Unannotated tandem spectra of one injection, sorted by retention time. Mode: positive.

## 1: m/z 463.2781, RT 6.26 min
mz = np.array([463.2775, 355.2166, 356.2197, 165.0691, 373.2269, 461.3557, 357.2242, 145.0798, 131.0233, 107.0578, 121.0749])
h = np.array([100, 37, 9, 3, 2, 2, 1, 1, 1, 1, 1])

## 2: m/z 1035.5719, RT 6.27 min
mz = np.array([593.2758, 594.2761, 591.2568, 1035.5726, 1033.6554, 1002.5700, 592.2646, 259.1529, 1031.6812, 1003.5707, 1033.7104, 1032.6458, 184.0538, 463.2794])
h = np.array([100, 36, 26, 19, 15, 12, 11, 11, 11, 10, 10, 9, 9, 9])

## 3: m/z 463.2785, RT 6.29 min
mz = np.array([463.2773, 355.2165, 356.2209, 373.2252, 168.0441, 461.3514, 461.3198, 357.2231, 95.0583, 165.0715, 445.3293, 133.0757, 460.3431, 199.1301])
h = np.array([100, 35, 9, 2, 2, 2, 2, 2, 1, 1, 1, 1, 1, 1])

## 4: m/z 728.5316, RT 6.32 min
mz = np.array([276.2194, 184.0540, 548.4641, 260.2233, 167.1221, 294.2314, 530.4540, 549.4694, 93.0407, 247.1915, 277.2050, 364.3109, 277.2211, 534.4881])
h = np.array([100, 68, 54, 40, 31, 30, 25, 22, 21, 20, 17, 17, 17, 16])

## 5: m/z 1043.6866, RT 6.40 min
mz = np.array([559.4514, 605.4537, 560.4514, 477.3667, 269.2143, 606.4570, 193.1028, 229.1805, 313.2087, 1041.6466, 478.3724, 147.0953, 1043.6865, 255.1951])
h = np.array([100, 66, 49, 46, 32, 26, 18, 16, 16, 16, 15, 14, 14, 14])

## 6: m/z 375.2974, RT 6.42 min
mz = np.array([375.2971, 250.1568, 235.1322, 249.1497, 251.1643, 157.0794, 209.1158, 195.0992, 223.1323, 211.1303, 221.1171, 197.1150, 207.1010, 234.1254])
h = np.array([100, 89, 80, 77, 58, 53, 49, 45, 31, 29, 24, 18, 18, 17])

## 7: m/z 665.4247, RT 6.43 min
mz = np.array([665.4243, 663.4116, 576.2684, 663.4669, 409.1818, 663.3094, 662.3011, 460.2180, 516.2453, 474.2322, 491.3307, 662.4309, 477.3129, 505.3466])
h = np.array([100, 20, 19, 10, 9, 9, 9, 9, 8, 8, 8, 6, 6, 6])

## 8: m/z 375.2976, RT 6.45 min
mz = np.array([375.2967, 250.1563, 235.1325, 249.1490, 157.0793, 251.1633, 209.1131, 195.0995, 223.1303, 221.1167, 234.1245, 211.1295, 207.0978, 236.1388])
h = np.array([100, 78, 57, 54, 51, 47, 43, 33, 26, 26, 22, 21, 19, 18])

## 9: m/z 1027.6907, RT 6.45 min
mz = np.array([559.4504, 605.4564, 560.4506, 477.3705, 269.2120, 606.4601, 255.1963, 193.1035, 301.2054, 313.2055, 1025.6556, 561.4618, 1027.6866, 478.3728])
h = np.array([100, 78, 47, 42, 27, 25, 21, 19, 16, 16, 16, 12, 12, 11])

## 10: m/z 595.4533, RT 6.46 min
mz = np.array([595.4528, 593.2770, 533.2521, 593.4756, 592.2637, 534.2534, 593.3857, 592.4645, 592.3786, 95.0576, 461.2254, 161.1129, 137.1070, 312.3168])
h = np.array([100, 54, 13, 13, 11, 6, 4, 3, 3, 3, 2, 2, 2, 2])

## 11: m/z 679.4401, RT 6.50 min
mz = np.array([679.4399, 677.4263, 423.1941, 505.3470, 491.3324, 211.0763, 506.3534, 676.4967, 424.1984, 197.0598, 492.3310, 469.3516, 676.3145, 184.0521])
h = np.array([100, 16, 12, 9, 9, 5, 3, 3, 3, 3, 3, 2, 2, 2])

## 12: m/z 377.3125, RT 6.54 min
mz = np.array([157.0793, 377.3120, 159.0952, 171.0959, 158.0830, 252.1699, 251.1642, 253.1800, 183.0964, 237.1476, 211.1321, 142.0559, 197.1147, 81.0379])
h = np.array([100, 66, 48, 13, 12, 11, 10, 10, 10, 9, 9, 8, 8, 7])

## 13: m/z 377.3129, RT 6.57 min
mz = np.array([157.0788, 377.3130, 159.0957, 197.1150, 253.1799, 252.1743, 251.1634, 149.1102, 195.0970, 375.2993, 209.1178, 171.0974, 158.0823, 160.0989])
h = np.array([100, 59, 56, 17, 15, 14, 14, 13, 13, 12, 12, 12, 11, 11])

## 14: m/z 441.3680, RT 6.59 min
mz = np.array([441.3675, 287.2257, 233.1743, 149.0735, 135.0923, 235.1541, 189.1455, 121.0754, 177.1444, 423.3553, 191.1606, 123.0914, 109.0744, 137.1085])
h = np.array([100, 13, 7, 6, 6, 5, 5, 4, 4, 4, 4, 4, 4, 3])

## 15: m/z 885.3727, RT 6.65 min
mz = np.array([885.3718, 119.0596, 767.2937, 807.3245, 441.3685, 689.2446, 768.2943, 649.2102, 808.3262, 442.3708, 690.2499, 650.2172, 91.0249, 571.1636])
h = np.array([100, 61, 57, 42, 33, 31, 29, 28, 18, 17, 12, 11, 11, 10])

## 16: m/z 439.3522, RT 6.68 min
mz = np.array([439.3519, 287.2238, 233.1761, 149.0726, 189.1457, 123.0910, 109.0738, 233.1375, 135.0926, 121.0753, 133.0770, 301.2048, 95.0564, 137.1089])
h = np.array([100, 7, 5, 5, 5, 4, 4, 4, 4, 4, 4, 4, 3, 3])

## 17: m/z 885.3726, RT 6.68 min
mz = np.array([119.0595, 885.3705, 807.3242, 767.2914, 883.5925, 649.2103, 689.2425, 768.2960, 439.3521, 808.3223, 882.5873, 769.2996, 881.5745, 473.3553])
h = np.array([100, 100, 63, 60, 45, 41, 38, 34, 24, 20, 19, 16, 14, 14])

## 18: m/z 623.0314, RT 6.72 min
mz = np.array([623.0317, 540.0045, 477.9851, 558.0151, 393.9639, 475.9895, 455.9828, 413.9711, 415.9671, 541.0065, 331.9449, 351.9515, 289.9307, 457.9777])
h = np.array([100, 96, 36, 30, 20, 20, 20, 12, 11, 10, 10, 9, 6, 5])

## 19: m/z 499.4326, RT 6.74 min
mz = np.array([496.3005, 497.3061, 123.0922, 109.0723, 455.3451, 149.1105, 95.0569, 430.3574, 191.1607, 177.0332, 163.1291, 456.3471, 463.4038, 121.0755])
h = np.array([100, 32, 8, 8, 8, 7, 7, 7, 7, 6, 6, 5, 5, 5])

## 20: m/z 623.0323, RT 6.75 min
mz = np.array([623.0314, 540.0039, 477.9853, 558.0149, 475.9901, 393.9641, 455.9822, 413.9705, 415.9667, 541.0075, 331.9431, 351.9520, 457.9780, 289.9301])
h = np.array([100, 84, 34, 29, 21, 18, 18, 12, 11, 10, 9, 7, 6, 6])

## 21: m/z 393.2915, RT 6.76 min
mz = np.array([149.0009, 393.2933, 109.0746, 150.0031, 391.2970, 159.0945, 157.0798, 145.0804, 123.0931, 147.0937, 185.1113, 199.1288, 95.0568, 173.1103])
h = np.array([100, 44, 8, 8, 8, 7, 6, 6, 6, 5, 5, 4, 4, 4])

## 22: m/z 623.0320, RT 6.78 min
mz = np.array([623.0319, 540.0044, 477.9858, 558.0150, 393.9636, 455.9829, 475.9893, 415.9671, 541.0049, 331.9454, 413.9695, 351.9520, 289.9327, 457.9806])
h = np.array([100, 84, 35, 27, 19, 17, 16, 12, 10, 10, 10, 7, 6, 6])

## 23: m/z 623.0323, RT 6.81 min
mz = np.array([623.0311, 540.0043, 477.9859, 558.0161, 393.9642, 475.9899, 455.9819, 331.9442, 413.9712, 415.9664, 541.0071, 351.9508, 457.9795, 289.9317])
h = np.array([100, 88, 32, 30, 20, 19, 16, 13, 13, 11, 11, 7, 6, 6])

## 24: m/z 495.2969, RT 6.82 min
mz = np.array([495.2970, 455.3452, 493.3442, 135.0932, 95.0572, 83.0560, 147.0942, 137.1053, 237.0937, 105.0411, 492.3876, 136.0951, 107.0569, 133.0778])
h = np.array([100, 13, 6, 4, 3, 3, 3, 2, 2, 2, 2, 2, 2, 2])

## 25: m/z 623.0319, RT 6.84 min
mz = np.array([623.0313, 540.0044, 477.9860, 558.0149, 475.9901, 393.9637, 455.9833, 415.9667, 413.9715, 331.9442, 541.0078, 351.9522, 457.9790, 289.9319])
h = np.array([100, 87, 38, 28, 20, 19, 16, 14, 13, 10, 9, 8, 7, 5])

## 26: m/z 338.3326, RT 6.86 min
mz = np.array([284.2828, 338.3330, 135.0934, 97.0730, 83.0545, 111.0535, 109.0736, 121.0754, 97.0357, 107.0572, 303.2949, 149.1094, 125.0685, 95.0554])
h = np.array([100, 33, 24, 23, 21, 18, 15, 15, 14, 14, 14, 11, 11, 11])

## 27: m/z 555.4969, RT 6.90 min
mz = np.array([85.0343, 154.0638, 553.3925, 86.0382, 299.1492, 81.0396, 538.4523, 172.0766, 93.0396, 296.3199, 142.0633, 177.1425, 165.0682, 190.0889])
h = np.array([100, 16, 12, 8, 8, 7, 7, 7, 5, 5, 5, 5, 5, 5])

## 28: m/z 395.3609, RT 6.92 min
mz = np.array([145.0776, 159.0950, 147.0944, 133.0774, 395.3598, 173.1106, 131.0609, 81.0385, 109.0745, 157.0790, 105.0420, 199.1279, 107.0568, 117.0434])
h = np.array([100, 86, 57, 45, 45, 30, 26, 24, 22, 21, 21, 20, 20, 20])

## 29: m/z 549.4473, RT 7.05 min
mz = np.array([549.4468, 547.4288, 546.4293, 165.0690, 297.1325, 293.1940, 546.4825, 175.1269, 475.3999, 505.3177, 546.3616, 296.3206, 147.0964, 494.0089])
h = np.array([100, 12, 3, 1, 1, 1, 1, 1, 1, 1, 1, 1, 1, 1])

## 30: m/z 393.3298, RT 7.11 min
mz = np.array([127.0142, 109.0010, 145.0786, 95.0563, 197.0973, 183.0834, 267.1804, 159.0956, 211.1158, 121.0754, 169.0652, 109.0723, 239.1501, 253.1681])
h = np.array([100, 40, 27, 22, 20, 16, 16, 16, 14, 13, 13, 12, 12, 11])

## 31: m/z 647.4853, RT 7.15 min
mz = np.array([647.4867, 645.4780, 335.2086, 644.4833, 177.0349, 391.2394, 411.3554, 313.2662, 121.0749, 275.1491, 193.1009, 336.2125, 135.0942, 333.1952])
h = np.array([100, 21, 9, 8, 7, 6, 4, 4, 4, 3, 2, 2, 2, 2])

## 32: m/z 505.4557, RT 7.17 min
mz = np.array([503.4414, 505.4562, 502.4288, 502.3879, 415.3113])
h = np.array([100, 86, 3, 2, 2])

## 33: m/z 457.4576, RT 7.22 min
mz = np.array([95.0562, 109.0736, 81.0386, 123.0909, 403.4238, 97.0721, 137.1085, 83.0543, 151.1252, 113.0696, 111.0896, 421.4320, 69.0367, 96.0597])
h = np.array([100, 60, 36, 29, 27, 23, 20, 17, 14, 13, 12, 10, 10, 9])

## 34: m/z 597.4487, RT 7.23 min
mz = np.array([597.4484, 411.3554, 487.3692, 595.4373, 594.2867, 488.3793, 311.2856, 594.4371, 443.3429, 469.3577, 271.1154, 595.2768, 439.1917, 95.0554])
h = np.array([100, 4, 3, 3, 3, 3, 2, 2, 2, 2, 1, 1, 1, 1])

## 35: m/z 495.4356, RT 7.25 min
mz = np.array([495.4348, 493.2885, 493.2324, 109.0736, 493.4140, 493.3555, 123.0181, 135.0978, 492.3932, 240.2519, 251.1109, 145.0782, 281.1203, 121.0740])
h = np.array([100, 5, 4, 4, 4, 3, 3, 3, 3, 2, 2, 2, 2, 2])

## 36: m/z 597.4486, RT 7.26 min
mz = np.array([597.4488, 411.3548, 595.4323, 412.3596, 594.2842, 487.3724, 595.3875, 443.3489, 429.3253, 594.4330, 439.2097, 119.0606, 313.1648, 383.1297])
h = np.array([100, 39, 7, 7, 5, 4, 4, 4, 3, 2, 2, 2, 2, 2])

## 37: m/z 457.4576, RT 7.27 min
mz = np.array([95.0564, 109.0740, 81.0388, 123.0915, 403.4229, 97.0718, 137.1082, 113.0694, 111.0894, 83.0545, 151.1260, 96.0605, 404.4268, 67.0204])
h = np.array([100, 49, 35, 30, 20, 18, 15, 13, 11, 11, 9, 9, 8, 7])

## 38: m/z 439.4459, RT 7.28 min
mz = np.array([173.0007, 95.0564, 109.0732, 437.1881, 174.0040, 81.0379, 137.1108, 97.0717, 121.0746, 123.0917, 113.0693, 83.0531, 437.2396, 135.0950])
h = np.array([100, 15, 9, 9, 8, 5, 5, 4, 3, 3, 3, 3, 3, 3])

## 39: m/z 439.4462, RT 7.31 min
mz = np.array([173.0007, 109.0741, 437.1875, 95.0565, 81.0379, 174.0028, 135.0936, 83.0563, 123.0910, 123.0156, 437.3707, 137.1080, 201.0824, 67.0229])
h = np.array([100, 25, 24, 23, 16, 15, 13, 7, 7, 6, 6, 5, 5, 5])

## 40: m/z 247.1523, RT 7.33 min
mz = np.array([124.0610, 148.0640, 165.0934, 125.0647, 107.0331, 189.0910, 83.0301])
h = np.array([100, 26, 18, 6, 4, 3, 3])

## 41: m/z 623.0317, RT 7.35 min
mz = np.array([623.0314, 540.0046, 477.9859, 558.0140, 393.9639, 475.9899, 455.9831, 331.9442, 415.9662, 413.9703, 351.9516, 541.0078, 621.4476, 457.9795])
h = np.array([100, 87, 36, 30, 19, 19, 17, 13, 12, 12, 9, 8, 7, 5])

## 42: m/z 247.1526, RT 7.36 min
mz = np.array([124.0613, 148.0646, 125.0621, 107.0338, 165.0909, 83.0299])
h = np.array([100, 41, 11, 7, 6, 4])

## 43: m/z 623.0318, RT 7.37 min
mz = np.array([623.0314, 540.0043, 477.9853, 558.0144, 455.9835, 393.9637, 475.9887, 415.9666, 413.9718, 621.4494, 541.0085, 351.9533, 331.9431, 289.9307])
h = np.array([100, 87, 38, 30, 20, 19, 18, 14, 14, 12, 10, 10, 9, 7])

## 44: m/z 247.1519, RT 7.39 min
mz = np.array([124.0614, 148.0647, 165.0920, 107.0320, 83.0312, 189.0923, 125.0637])
h = np.array([100, 22, 12, 6, 3, 3, 2])

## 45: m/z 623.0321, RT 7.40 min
mz = np.array([623.0317, 540.0043, 477.9852, 558.0153, 475.9908, 621.4491, 393.9632, 455.9827, 413.9713, 415.9655, 331.9434, 541.0059, 351.9508, 289.9307])
h = np.array([100, 90, 41, 32, 26, 23, 22, 19, 13, 12, 12, 11, 10, 8])

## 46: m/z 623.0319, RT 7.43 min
mz = np.array([623.0309, 540.0035, 477.9854, 558.0152, 393.9629, 455.9828, 475.9907, 621.4500, 415.9655, 413.9704, 541.0069, 331.9451, 351.9520, 289.9317])
h = np.array([100, 89, 36, 32, 21, 19, 19, 13, 13, 12, 11, 11, 8, 6])

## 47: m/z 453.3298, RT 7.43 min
mz = np.array([187.0175, 453.3294, 95.0563, 188.0218, 109.0747, 123.0913, 83.0535, 81.0390, 205.0302, 137.1089, 450.4635, 111.0870, 97.0731, 121.0755])
h = np.array([100, 13, 12, 11, 8, 6, 5, 4, 4, 3, 3, 3, 3, 3])

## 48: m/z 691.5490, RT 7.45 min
mz = np.array([691.5494, 689.5323, 688.5006, 181.1010, 689.4370, 301.1702, 521.3796, 522.3707, 629.4902, 121.0771, 231.0841, 163.0910, 608.4662, 95.0566])
h = np.array([100, 14, 3, 2, 2, 2, 1, 1, 1, 1, 1, 1, 1, 1])

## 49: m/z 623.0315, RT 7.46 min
mz = np.array([623.0317, 540.0043, 477.9855, 558.0151, 393.9641, 475.9901, 621.4496, 455.9833, 413.9716, 415.9668, 541.0067, 331.9459, 351.9500, 289.9316])
h = np.array([100, 87, 32, 29, 21, 20, 18, 18, 13, 13, 12, 9, 8, 7])

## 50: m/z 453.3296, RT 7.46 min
mz = np.array([187.0175, 95.0560, 188.0209, 453.3278, 81.0389, 97.0721, 109.0738, 137.1076, 432.4503, 121.0755, 135.0926, 83.0538, 123.0897, 451.4020])
h = np.array([100, 16, 12, 11, 11, 7, 7, 7, 5, 4, 4, 4, 4, 4])

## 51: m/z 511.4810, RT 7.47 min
mz = np.array([121.0755, 415.4246, 135.0923, 433.4369, 283.2514, 95.0562, 416.4264, 256.2498, 149.1089, 476.4405, 109.0743, 123.0909, 81.0393, 83.0545])
h = np.array([100, 89, 75, 38, 34, 29, 29, 28, 26, 26, 26, 23, 19, 18])

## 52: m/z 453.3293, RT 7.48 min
mz = np.array([187.0173, 453.3253, 95.0566, 109.0743, 188.0203, 123.0904, 81.0385, 205.0302, 121.0753, 97.0729, 83.0548, 137.1087, 133.0777, 403.4242])
h = np.array([100, 16, 13, 12, 12, 9, 8, 7, 5, 5, 5, 5, 5, 5])

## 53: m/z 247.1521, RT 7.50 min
mz = np.array([124.0612, 148.0648, 107.0329, 165.0926, 83.0306, 125.0640])
h = np.array([100, 30, 12, 5, 4, 4])

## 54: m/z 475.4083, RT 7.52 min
mz = np.array([473.3912, 475.4081, 444.3404, 412.3181, 473.3316, 220.0800, 107.0614, 384.3156, 445.3416, 431.3501, 458.3981, 123.0941, 472.3350, 147.0970])
h = np.array([100, 29, 9, 7, 6, 5, 3, 3, 3, 3, 3, 3, 3, 2])

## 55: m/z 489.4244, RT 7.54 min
mz = np.array([489.4242, 487.4081, 428.3106, 109.0734, 460.3345, 429.3126])
h = np.array([100, 46, 3, 1, 1, 1])

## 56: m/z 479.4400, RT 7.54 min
mz = np.array([479.4393, 476.4103, 477.4177, 435.3593, 477.3606, 412.3184, 477.3246, 477.2762, 209.0638, 445.3369, 97.0723, 124.0553, 459.2716, 417.3861])
h = np.array([100, 17, 10, 5, 4, 4, 3, 3, 3, 3, 3, 3, 3, 3])

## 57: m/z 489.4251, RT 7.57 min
mz = np.array([489.4247, 487.4096, 221.0621])
h = np.array([100, 48, 1])

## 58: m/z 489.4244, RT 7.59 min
mz = np.array([489.4244, 487.4096])
h = np.array([100, 47])

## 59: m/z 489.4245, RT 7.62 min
mz = np.array([489.4236, 487.4081])
h = np.array([100, 69])

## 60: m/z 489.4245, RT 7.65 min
mz = np.array([489.4242, 487.4082, 221.0651])
h = np.array([100, 48, 1])

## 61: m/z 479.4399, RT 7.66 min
mz = np.array([479.4388, 477.4191, 135.0944, 121.0743, 477.3875, 123.0929, 163.1255, 79.0222, 477.2347, 81.0411, 476.3797, 93.0415, 97.0720, 476.4149])
h = np.array([100, 7, 7, 6, 6, 6, 5, 5, 5, 5, 5, 5, 5, 4])

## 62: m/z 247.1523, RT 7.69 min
mz = np.array([124.0614, 148.0646, 165.0935, 107.0333, 125.0648])
h = np.array([100, 26, 11, 9, 7])

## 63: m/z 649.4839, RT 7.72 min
mz = np.array([649.4810, 468.3523, 647.5088, 647.4751, 495.2637, 551.3243, 646.4974, 469.3576, 204.0961, 519.3619, 607.3902, 439.1967, 193.1015, 552.3270])
h = np.array([100, 12, 12, 11, 8, 6, 6, 6, 6, 6, 4, 2, 2, 2])

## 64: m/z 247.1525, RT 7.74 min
mz = np.array([124.0611, 148.0633, 125.0644, 107.0321, 165.0924])
h = np.array([100, 27, 13, 8, 8])

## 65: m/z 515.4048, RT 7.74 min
mz = np.array([515.4042, 483.3767, 484.3803, 512.5037, 256.2513, 283.2502, 513.4219, 485.3849, 513.5081, 444.3806, 109.0740, 228.2133, 102.0615, 446.3895])
h = np.array([100, 61, 20, 9, 8, 6, 5, 4, 4, 3, 3, 2, 2, 2])

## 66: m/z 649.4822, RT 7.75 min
mz = np.array([649.4818, 468.3546, 647.4672, 495.2598, 647.5095, 204.0951, 551.3292, 646.4977, 607.3895, 439.2017, 469.3619, 496.2621, 237.0924, 123.0156])
h = np.array([100, 15, 11, 8, 7, 7, 6, 6, 4, 3, 3, 2, 2, 1])

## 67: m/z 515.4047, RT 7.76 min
mz = np.array([515.4036, 483.3782, 484.3802, 256.2503, 512.5033, 283.2516, 513.4199, 485.3835, 513.5006, 471.4101, 95.0581, 228.2124, 237.0977, 284.2834])
h = np.array([100, 60, 20, 8, 6, 4, 4, 4, 3, 2, 1, 1, 1, 1])

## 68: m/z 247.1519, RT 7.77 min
mz = np.array([124.0611, 148.0651, 165.0923, 125.0626, 107.0328])
h = np.array([100, 21, 15, 8, 5])

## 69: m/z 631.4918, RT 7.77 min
mz = np.array([631.4916, 629.3737, 319.2154, 629.5123, 375.2424, 313.2654, 628.5057, 491.4361, 320.2190, 321.2327])
h = np.array([100, 90, 14, 6, 5, 4, 3, 2, 2, 2])

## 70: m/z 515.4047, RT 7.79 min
mz = np.array([515.4044, 483.3777, 484.3808, 485.3854, 283.2515, 256.2494, 513.4299, 512.5042, 513.5024, 471.4215])
h = np.array([100, 59, 20, 4, 3, 3, 3, 2, 2, 2])

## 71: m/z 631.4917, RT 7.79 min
mz = np.array([631.4913, 629.3723, 319.2147, 629.5116, 375.2457, 629.4768, 474.3072, 530.3729, 586.4381, 313.2624, 320.2180, 628.5281, 628.4970, 491.4438])
h = np.array([100, 62, 12, 7, 6, 6, 3, 3, 3, 3, 2, 2, 2, 2])

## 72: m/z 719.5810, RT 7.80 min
mz = np.array([719.5820, 717.5599, 716.5564, 491.4396, 615.5025, 411.3518, 109.0757, 717.4396, 263.1135, 165.0694, 209.0668, 412.3609, 715.5887, 716.4990])
h = np.array([100, 7, 4, 2, 2, 2, 2, 2, 1, 1, 1, 1, 1, 1])

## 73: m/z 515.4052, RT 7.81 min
mz = np.array([515.4053, 483.3771, 484.3806, 256.2488, 283.2516, 512.5021, 485.3812, 471.4123, 513.5085, 513.4228, 257.2585, 513.3274, 513.3809])
h = np.array([100, 59, 22, 10, 9, 7, 5, 5, 4, 2, 1, 1, 1])

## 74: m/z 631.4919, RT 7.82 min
mz = np.array([631.4912, 629.3731, 319.2144, 629.5085, 474.3140, 530.3732, 375.2437, 586.4346, 313.2614, 491.4359, 628.5066, 320.2217, 376.2444, 531.3795])
h = np.array([100, 66, 16, 9, 7, 5, 5, 4, 3, 3, 3, 3, 2, 2])

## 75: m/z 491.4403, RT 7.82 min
mz = np.array([489.4254, 491.4380, 488.4178, 489.3246, 123.0552, 163.0180, 428.3077, 429.3058, 449.3723, 488.3679, 135.0912, 475.4505, 123.0890, 233.0979])
h = np.array([100, 86, 5, 4, 4, 4, 4, 4, 3, 3, 3, 2, 2, 2])

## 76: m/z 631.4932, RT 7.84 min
mz = np.array([631.4921, 629.3725, 319.2161, 474.3114, 530.3735, 629.5100, 375.2441, 586.4377, 629.4689, 313.2651, 475.3077, 628.5039, 531.3752, 376.2466])
h = np.array([100, 25, 21, 8, 7, 7, 6, 6, 5, 4, 4, 3, 3, 2])

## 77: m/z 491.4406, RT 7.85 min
mz = np.array([491.4402, 489.4244, 488.4400, 489.3061, 488.4006, 489.3729, 163.0176, 428.3195, 460.3414, 109.0716, 335.1830, 489.2581, 209.0959, 209.0603])
h = np.array([100, 90, 6, 6, 5, 5, 5, 5, 4, 4, 3, 3, 3, 3])

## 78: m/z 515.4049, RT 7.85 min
mz = np.array([515.4050, 483.3777, 484.3817, 256.2501, 283.2520, 512.4977, 471.4147, 513.4238, 485.3838, 513.5061, 257.2552, 501.3906, 284.2547, 177.0659])
h = np.array([100, 65, 23, 14, 10, 8, 6, 5, 4, 3, 3, 2, 2, 1])

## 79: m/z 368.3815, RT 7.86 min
mz = np.array([368.3817, 284.2823, 309.1251, 102.0633])
h = np.array([100, 6, 4, 4])

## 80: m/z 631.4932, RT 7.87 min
mz = np.array([631.4930, 474.3099, 530.3718, 319.2119, 586.4370, 629.5070, 475.3103, 587.4453, 531.3765, 418.2497, 375.2409, 628.5372, 320.2155, 628.4603])
h = np.array([100, 53, 40, 27, 25, 20, 18, 15, 12, 10, 10, 8, 6, 6])

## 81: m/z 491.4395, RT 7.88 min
mz = np.array([491.4407, 489.4232, 163.0165, 488.4456, 489.3488, 489.2710, 488.3344, 470.4233, 151.1259])
h = np.array([100, 74, 9, 5, 5, 5, 3, 3, 3])

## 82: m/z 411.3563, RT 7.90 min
mz = np.array([411.3556, 149.1105, 107.0592, 109.0730, 161.0769, 237.0959, 409.2125, 149.0733, 121.0774, 95.0559, 175.0934, 119.0592, 93.0405, 275.2601])
h = np.array([100, 12, 11, 11, 10, 9, 8, 8, 8, 7, 7, 7, 7, 6])

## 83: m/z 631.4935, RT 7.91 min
mz = np.array([631.4911, 474.3112, 530.3771, 586.4391, 629.5059, 319.2154, 531.3788, 475.3128, 587.4410, 418.2453, 628.5187, 375.2425, 492.4435, 628.4865])
h = np.array([100, 79, 48, 37, 33, 20, 16, 13, 10, 9, 8, 7, 6, 6])

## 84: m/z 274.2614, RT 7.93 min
mz = np.array([274.2613, 88.0442, 256.2521, 106.0587, 254.2348, 212.2193, 230.2307, 233.1195, 191.0654])
h = np.array([100, 19, 15, 13, 13, 8, 7, 5, 5])

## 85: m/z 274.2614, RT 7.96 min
mz = np.array([274.2615, 256.2493, 106.0574, 230.2312, 254.2337, 88.0453, 212.2188, 105.0422, 255.2379, 102.0602])
h = np.array([100, 20, 15, 12, 12, 8, 8, 7, 6, 5])

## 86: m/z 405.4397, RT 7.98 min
mz = np.array([97.0722, 83.0553, 111.0900, 69.0377, 85.0701, 71.0516])
h = np.array([100, 58, 36, 25, 19, 7])

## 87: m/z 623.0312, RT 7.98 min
mz = np.array([623.0311, 540.0048, 477.9844, 558.0160, 393.9633, 475.9891, 415.9653, 455.9834, 620.7053, 413.9698, 331.9433, 541.0076, 457.9792, 333.9381])
h = np.array([100, 77, 31, 26, 19, 17, 13, 12, 11, 10, 9, 9, 6, 5])

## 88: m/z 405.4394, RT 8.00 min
mz = np.array([97.0722, 83.0547, 111.0901, 69.0364, 85.0707, 71.0522, 125.1065, 98.0749, 403.2772, 277.1285, 95.0576, 237.0946, 70.0410, 403.2188])
h = np.array([100, 68, 67, 51, 20, 18, 18, 17, 8, 5, 5, 4, 4, 4])

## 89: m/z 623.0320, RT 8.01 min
mz = np.array([623.0303, 540.0037, 558.0157, 477.9864, 475.9892, 455.9843, 415.9647, 393.9636, 413.9718, 620.7061, 541.0084, 331.9452, 351.9485, 311.9384])
h = np.array([100, 92, 31, 28, 21, 19, 15, 15, 15, 13, 11, 9, 7, 6])

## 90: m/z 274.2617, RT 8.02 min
mz = np.array([274.2615, 256.2499, 88.0453, 254.2322, 100.0460, 106.0574, 230.2305, 102.0617, 212.2162, 70.0304])
h = np.array([100, 32, 15, 13, 10, 9, 7, 7, 6, 5])

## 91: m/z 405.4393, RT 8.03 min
mz = np.array([97.0719, 83.0546, 111.0894, 85.0711, 69.0362, 71.0525, 125.1071, 84.0593, 98.0751, 95.0564, 251.1120, 81.0388, 403.4023, 123.0922])
h = np.array([100, 74, 45, 28, 27, 17, 11, 9, 8, 7, 5, 5, 5, 5])

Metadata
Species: Trachymyrmex septentrionalis and its fungal garden
Mass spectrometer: impact HD
Material: fungus garden
Extract: dichloromethane:methanol 2:1
Latitude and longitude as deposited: 39.71 N, 74.66 W
Chamber: bottom
Project: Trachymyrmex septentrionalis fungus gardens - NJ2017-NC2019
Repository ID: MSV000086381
